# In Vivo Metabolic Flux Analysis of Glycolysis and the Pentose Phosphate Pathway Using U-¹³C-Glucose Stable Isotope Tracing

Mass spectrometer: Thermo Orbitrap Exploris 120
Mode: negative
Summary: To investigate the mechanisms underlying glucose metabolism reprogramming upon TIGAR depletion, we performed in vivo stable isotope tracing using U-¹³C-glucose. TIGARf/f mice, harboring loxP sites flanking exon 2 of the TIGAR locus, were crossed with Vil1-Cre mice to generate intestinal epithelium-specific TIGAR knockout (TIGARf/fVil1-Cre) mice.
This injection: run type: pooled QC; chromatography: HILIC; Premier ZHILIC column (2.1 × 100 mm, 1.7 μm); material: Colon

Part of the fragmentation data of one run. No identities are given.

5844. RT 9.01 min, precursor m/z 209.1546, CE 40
mz:122.1175 | relInt:5
mz:201.0716 | relInt:27
mz:202.0788 | relInt:100
mz:203.0870 | relInt:89
mz:203.9339 | relInt:5
mz:209.1553 | relInt:68

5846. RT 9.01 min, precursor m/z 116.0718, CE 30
mz:99.9259 | relInt:100
mz:116.0718 | relInt:92

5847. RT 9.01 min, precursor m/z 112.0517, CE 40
mz:72.6579 | relInt:56
mz:90.5714 | relInt:50
mz:97.9317 | relInt:100

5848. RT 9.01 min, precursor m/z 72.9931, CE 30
mz:68.0281 | relInt:73
mz:72.9933 | relInt:100

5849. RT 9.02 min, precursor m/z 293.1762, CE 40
mz:71.0140 | relInt:8
mz:96.9600 | relInt:55
mz:201.0717 | relInt:23
mz:202.0788 | relInt:100
mz:203.0864 | relInt:82
mz:220.1475 | relInt:30
mz:221.1548 | relInt:69
mz:236.1051 | relInt:44
mz:274.8816 | relInt:23
mz:293.1793 | relInt:62

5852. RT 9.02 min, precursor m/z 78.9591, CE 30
mz:50.3303 | relInt:27
mz:67.1482 | relInt:27
mz:76.1907 | relInt:27
mz:78.9591 | relInt:100

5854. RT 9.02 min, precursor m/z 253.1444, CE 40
mz:83.9325 | relInt:5
mz:102.8830 | relInt:5
mz:148.8817 | relInt:5
mz:150.1238 | relInt:6
mz:162.1059 | relInt:5
mz:201.0721 | relInt:35
mz:202.0788 | relInt:100
mz:203.0870 | relInt:91
mz:209.1551 | relInt:35

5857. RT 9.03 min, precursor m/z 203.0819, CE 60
mz:59.0139 | relInt:100
mz:115.9089 | relInt:8
mz:151.1302 | relInt:10
mz:199.0078 | relInt:10
mz:201.0714 | relInt:58

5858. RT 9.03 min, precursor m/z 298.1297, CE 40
mz:88.0774 | relInt:6
mz:105.9108 | relInt:6
mz:151.0761 | relInt:6
mz:201.0722 | relInt:28
mz:202.0788 | relInt:100
mz:203.0869 | relInt:88
mz:298.1305 | relInt:21

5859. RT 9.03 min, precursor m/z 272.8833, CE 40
mz:96.9540 | relInt:5
mz:116.9286 | relInt:85
mz:201.0705 | relInt:35
mz:202.0788 | relInt:100
mz:203.0873 | relInt:96
mz:229.1599 | relInt:9
mz:272.8842 | relInt:24

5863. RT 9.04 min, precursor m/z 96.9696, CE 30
mz:78.9592 | relInt:100
mz:78.9663 | relInt:31
mz:96.9694 | relInt:71

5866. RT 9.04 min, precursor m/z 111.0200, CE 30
mz:79.9569 | relInt:22
mz:111.0202 | relInt:100

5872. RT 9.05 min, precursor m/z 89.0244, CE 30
mz:88.2226 | relInt:4
mz:89.0244 | relInt:100

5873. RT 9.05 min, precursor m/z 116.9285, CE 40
mz:66.0098 | relInt:11
mz:74.0248 | relInt:8
mz:90.0098 | relInt:37
mz:100.9259 | relInt:100

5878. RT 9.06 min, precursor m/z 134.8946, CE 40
mz:65.0146 | relInt:2
mz:66.0098 | relInt:30
mz:92.0253 | relInt:3
mz:93.0206 | relInt:15
mz:99.9262 | relInt:4
mz:107.0505 | relInt:1
mz:108.0316 | relInt:17
mz:113.8587 | relInt:1
mz:134.8947 | relInt:100

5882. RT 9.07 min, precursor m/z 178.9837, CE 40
mz:87.0088 | relInt:26
mz:117.0194 | relInt:9
mz:154.9490 | relInt:8
mz:161.0462 | relInt:22
mz:178.9839 | relInt:100

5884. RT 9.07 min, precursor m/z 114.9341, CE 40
mz:61.7905 | relInt:2
mz:74.6733 | relInt:2
mz:97.9314 | relInt:21
mz:114.9342 | relInt:100

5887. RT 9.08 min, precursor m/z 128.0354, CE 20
mz:127.8975 | relInt:6
mz:127.9891 | relInt:5
mz:128.0130 | relInt:6
mz:128.0353 | relInt:100

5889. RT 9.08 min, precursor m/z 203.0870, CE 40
mz:59.0139 | relInt:42
mz:64.0338 | relInt:4
mz:75.0614 | relInt:4
mz:125.1674 | relInt:4
mz:151.0710 | relInt:4
mz:201.0717 | relInt:33
mz:203.0871 | relInt:100

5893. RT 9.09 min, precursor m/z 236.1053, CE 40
mz:59.0138 | relInt:23
mz:116.9286 | relInt:9
mz:177.0924 | relInt:11
mz:192.1161 | relInt:4
mz:194.9821 | relInt:7
mz:201.0711 | relInt:26
mz:202.0788 | relInt:100
mz:203.0862 | relInt:86
mz:236.1049 | relInt:22

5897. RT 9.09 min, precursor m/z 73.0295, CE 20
mz:50.1142 | relInt:100
mz:53.5717 | relInt:98

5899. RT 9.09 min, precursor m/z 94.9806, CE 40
mz:76.9701 | relInt:100
mz:94.9807 | relInt:67

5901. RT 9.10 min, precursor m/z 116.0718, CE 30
mz:99.9259 | relInt:100
mz:116.0717 | relInt:98

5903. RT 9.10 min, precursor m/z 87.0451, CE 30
mz:58.8326 | relInt:27
mz:65.6228 | relInt:31
mz:74.6065 | relInt:26
mz:76.4986 | relInt:31
mz:77.7503 | relInt:31
mz:87.0454 | relInt:100

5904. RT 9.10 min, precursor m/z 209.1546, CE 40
mz:61.9884 | relInt:8
mz:156.1765 | relInt:4
mz:201.0715 | relInt:32
mz:202.0558 | relInt:7
mz:202.0788 | relInt:100
mz:203.0515 | relInt:4
mz:203.0868 | relInt:94
mz:209.1546 | relInt:67

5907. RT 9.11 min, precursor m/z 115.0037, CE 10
mz:85.3562 | relInt:100

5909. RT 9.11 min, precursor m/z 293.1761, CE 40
mz:71.0140 | relInt:5
mz:96.9601 | relInt:45
mz:201.0710 | relInt:21
mz:202.0788 | relInt:100
mz:203.0871 | relInt:89
mz:220.1465 | relInt:29
mz:221.1549 | relInt:56
mz:236.1056 | relInt:34
mz:274.8801 | relInt:22
mz:293.1792 | relInt:51

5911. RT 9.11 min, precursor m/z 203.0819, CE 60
mz:59.0139 | relInt:100
mz:201.0719 | relInt:74

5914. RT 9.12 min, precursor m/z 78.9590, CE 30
mz:66.6166 | relInt:35
mz:78.9593 | relInt:100

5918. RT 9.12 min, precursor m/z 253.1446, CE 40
mz:74.8875 | relInt:4
mz:201.0712 | relInt:33
mz:202.0788 | relInt:99
mz:203.0869 | relInt:100
mz:209.1549 | relInt:32
